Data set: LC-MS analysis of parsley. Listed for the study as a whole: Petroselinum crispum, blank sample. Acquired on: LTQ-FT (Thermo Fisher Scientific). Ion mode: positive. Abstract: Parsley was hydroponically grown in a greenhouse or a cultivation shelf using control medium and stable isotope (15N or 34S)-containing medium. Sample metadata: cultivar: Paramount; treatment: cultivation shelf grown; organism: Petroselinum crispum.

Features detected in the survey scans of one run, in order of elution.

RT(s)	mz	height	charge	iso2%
1669	691.105	5.2e4	-	-
1669	709.313	5.1e4	1	-
1669	1080.493	4.0e4	1	-
1669	265.092	3.9e4	-	-
1669	1116.378	3.8e4	1	-
1671	411.113	1.4e5	1	-
1671	614.302	5.4e4	-	-
1674	474.182	1.3e5	1	-
1674	666.281	1.3e5	1	5
1674	828.334	5.0e4	1	-
1674	622.234	4.3e4	1	-
1676	624.307	3.7e4	1	-
1678	402.233	4.6e4	-	-
1692	709.313	1.1e5	1	-
1692	559.196	9.5e4	2	-
1692	265.092	9.2e4	-	-
1692	614.308	7.3e4	-	-
1692	1116.378	7.0e4	1	19
1692	562.953	6.1e4	-	-
1692	962.245	5.8e4	-	-
1692	751.288	5.7e4	1	21
1692	552.881	5.3e4	-	-
1692	377.142	5.0e4	1	-
1692	843.097	4.9e4	-	-
1692	905.364	4.3e4	2	-
1692	898.369	4.3e4	2	-
1692	614.741	3.9e4	-	-
1692	789.818	3.8e4	-	-
1693	400.218	1.4e5	1	-
1693	355.160	1.4e5	1	-
1693	736.272	1.3e5	2	-
1693	913.349	1.2e5	2	-
1693	874.392	1.2e5	1	12
1693	731.295	1.1e5	1	8
1693	1080.493	9.6e4	1	20
1693	577.271	9.5e4	1	-
1693	841.355	7.9e4	1	-
1693	427.145	6.5e4	1	-
1693	762.224	6.1e4	1	-
1693	552.874	6.1e4	-	-
1693	1089.923	5.5e4	2	-
1693	912.845	5.4e4	-	-
1693	858.383	4.9e4	1	-
1693	502.614	4.7e4	-	-
1693	1087.425	4.6e4	1	31
1693	728.287	4.4e4	2	-
1693	735.768	4.2e4	-	-
1693	649.255	4.0e4	-	-
1693	504.229	3.9e4	-	-
1693	551.210	3.9e4	2	-
1693	517.213	3.9e4	-	-
1693	880.251	3.8e4	1	20
1696	614.328	5.8e4	-	-
1696	520.228	5.4e4	1	18
1696	552.898	5.1e4	-	-
1696	691.119	4.8e4	-	-
1696	502.635	3.7e4	-	-
1705	552.890	4.2e4	-	-
1707	490.213	5.9e4	1	-
1707	430.207	5.8e4	1	-
1707	473.186	4.5e4	1	-
1707	511.142	4.3e4	-	-
1710	638.265	5.1e4	1	-
1712	526.228	3.9e4	-	-
1714	550.249	5.2e4	1	-
1722	614.355	4.6e4	-	-
1724	611.180	7.7e4	1	-
1724	655.244	7.5e4	1	-
1724	642.109	6.2e4	1	-
1724	614.325	5.2e4	-	-
1726	497.114	1.2e5	1	-
1726	333.058	1.2e5	1	9
1726	936.204	1.0e5	1	22
1726	883.293	9.6e4	1	7
1726	525.145	7.4e4	1	-
1726	249.061	6.9e4	-	-
1726	907.252	6.6e4	1	13
1726	479.103	5.5e4	1	-
1726	614.333	5.0e4	-	-
1726	231.050	4.6e4	-	-
1726	552.902	4.5e4	-	-
1726	691.119	4.4e4	-	-
1726	616.157	4.3e4	2	-
1726	317.084	4.2e4	-	-
1726	900.320	4.1e4	1	-
1726	763.204	3.9e4	2	-
1730	770.179	9.1e4	1	12
1730	614.341	4.2e4	-	-
1732	754.277	1.4e5	1	12
1732	1120.609	3.8e4	-	-
1734	638.265	5.1e4	-	-
1736	614.347	6.0e4	-	-
1736	691.140	5.3e4	-	-
1736	528.244	5.1e4	1	-
1736	552.911	5.1e4	-	-
1736	530.259	3.9e4	-	-
1738	462.233	9.2e4	1	-
1738	550.249	5.6e4	1	-
1738	691.121	4.1e4	-	-
1738	166.086	4.1e4	-	-
1740	166.086	4.2e4	-	-
1742	482.202	9.3e4	1	-
1742	526.228	8.1e4	1	-
1742	518.223	6.3e4	1	-
1742	476.212	4.9e4	1	-
1742	691.105	4.3e4	-	-
1744	614.319	5.0e4	-	-
1744	552.893	4.7e4	-	-
1747	384.115	5.4e4	1	-
1749	614.307	3.8e4	-	-
1751	655.244	7.7e4	1	-
1751	936.204	4.6e4	1	20
1751	340.160	3.9e4	-	-
1751	672.271	3.7e4	-	-
1753	277.092	1.3e5	1	-
1753	543.155	1.2e5	1	6
1753	497.114	5.3e4	1	-
1753	249.061	5.0e4	-	-
1753	642.109	3.8e4	1	16
1753	614.295	3.7e4	-	-
1755	666.281	1.3e5	1	-
1755	611.179	5.4e4	1	-
1757	372.186	4.3e4	1	-
1757	308.134	3.9e4	1	-
1780	675.307	7.4e4	1	6
1780	403.136	5.7e4	1	-
1795	497.223	4.2e4	1	-
1804	220.118	4.3e4	-	-
1822	494.187	9.6e4	1	-
1837	335.110	7.0e4	1	-
1839	614.315	3.9e4	-	-
1841	465.139	4.0e4	1	-
1843	321.082	9.1e4	1	-
1843	751.250	5.5e4	1	-
1843	693.317	4.1e4	1	-
1843	878.235	3.7e4	-	-
1845	413.202	9.5e4	1	-
1845	889.318	4.8e4	1	18
1847	552.891	3.7e4	-	-
1849	315.184	4.8e4	1	-
1855	335.110	1.4e5	1	-
1855	297.154	1.3e5	1	-
1855	631.257	8.0e4	1	-
1855	593.301	7.8e4	1	-
1855	319.136	6.3e4	1	-
1857	709.312	9.4e4	1	6
1857	763.231	5.4e4	1	10
1857	614.334	3.9e4	-	-
1857	552.899	3.8e4	-	-
1859	321.081	6.1e4	1	-
1861	614.324	4.5e4	-	-
1861	691.113	3.6e4	-	-
1863	843.353	6.4e4	1	-
1863	451.121	5.0e4	1	-
1863	827.329	4.5e4	1	-
1865	429.197	6.2e4	1	-
1865	465.139	5.2e4	1	-
1869	504.207	3.9e4	1	-
1871	474.254	1.1e5	1	-
1871	467.152	1.0e5	1	8
1877	502.176	5.3e4	1	-
1877	425.092	4.9e4	1	-
1887	326.144	4.0e4	1	-
1904	477.124	3.7e4	1	-
1912	629.171	4.1e4	1	-
1918	480.220	1.2e5	1	-
1929	392.228	1.4e5	1	-
1929	347.170	1.3e5	1	-
1929	710.359	1.1e5	1	-
1929	731.288	1.1e5	1	6
1929	385.126	1.1e5	1	6
1929	369.152	6.4e4	1	-
1929	614.334	4.1e4	-	-
1931	552.900	3.8e4	-	-
1949	339.092	3.7e4	-	-
1951	413.141	1.1e5	1	-
1953	413.202	4.4e4	1	-
1955	471.207	8.4e4	1	-
1961	442.192	5.8e4	1	-
1966	347.074	8.6e4	-	-
1966	354.176	4.0e4	-	-
1968	249.060	4.6e4	-	-
1970	694.313	6.1e4	1	-
1970	670.140	4.7e4	1	-
1970	331.100	4.4e4	-	-
1970	691.115	4.3e4	-	-
1972	497.114	1.1e5	1	-
1972	639.211	9.6e4	1	7
1972	539.161	6.3e4	-	-
1972	949.299	3.7e4	1	-
1974	347.074	9.7e4	1	-
1974	354.176	5.5e4	-	-
1974	614.326	5.3e4	-	-
1974	479.103	5.0e4	1	-
1974	503.187	4.9e4	1	-
1974	552.896	4.7e4	-	-
1974	925.340	4.3e4	1	-
1980	647.276	1.2e5	1	-
1980	614.316	4.8e4	-	-
1980	664.302	4.7e4	1	-
